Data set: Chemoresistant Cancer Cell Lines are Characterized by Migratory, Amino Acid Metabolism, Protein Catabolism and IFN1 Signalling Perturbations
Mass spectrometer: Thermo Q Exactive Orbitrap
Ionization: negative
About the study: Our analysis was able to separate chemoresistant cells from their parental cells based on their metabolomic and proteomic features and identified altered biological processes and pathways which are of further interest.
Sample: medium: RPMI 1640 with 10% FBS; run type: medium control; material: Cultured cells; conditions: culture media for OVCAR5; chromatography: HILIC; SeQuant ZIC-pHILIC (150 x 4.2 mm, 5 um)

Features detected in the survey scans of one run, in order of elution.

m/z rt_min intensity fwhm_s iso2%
216.9876 14.43 6.4e5 8 -
337.0997 14.43 4.7e5 12 -
277.0327 14.43 4.3e5 15 -
196.0649 14.43 2.9e5 9 -
144.0379 14.44 4.0e5 15 -
403.0811 14.46 4.9e5 26 -
166.0385 14.46 4.7e5 9 -
216.9945 14.46 4.5e5 11 -
269.0873 14.46 2.7e5 10 -
225.0610 14.47 8.4e5 18 -
127.0511 14.47 4.0e5 14 -
166.0275 14.49 6.6e5 11 -
92.0673 14.49 2.8e5 14 -
144.8697 14.49 2.7e5 7 -
236.0769 14.50 6.6e5 22 -
155.0651 14.50 5.7e5 30 -
263.1337 14.50 3.7e5 5 -
194.0461 14.52 6.6e5 15 -
253.9139 14.52 4.1e5 10 -
293.0984 14.54 2.2e6 15 -
255.9126 14.54 4.2e5 7 -
123.9063 14.54 4.1e5 7 -
134.8477 14.55 1.3e6 10 -
195.0099 14.55 8.8e5 13 -
298.1136 14.55 8.4e5 14 -
136.8733 14.55 6.7e5 10 -
136.8432 14.55 5.7e5 25 -
123.0613 14.55 5.3e5 7 -
136.8791 14.55 4.8e5 16 -
96.9582 14.55 4.5e5 14 -
96.9792 14.55 4.0e5 8 -
102.0275 14.55 3.1e5 20 -
261.1370 14.57 1.3e6 19 -
217.0578 14.57 6.9e5 12 -
251.9169 14.57 3.8e5 9 -
193.0131 14.58 2.2e6 14 -
369.1095 14.58 3.6e5 16 -
134.8855 14.60 1.5e6 7 -
134.8512 14.60 1.0e6 8 -
217.0699 14.60 9.9e5 7 -
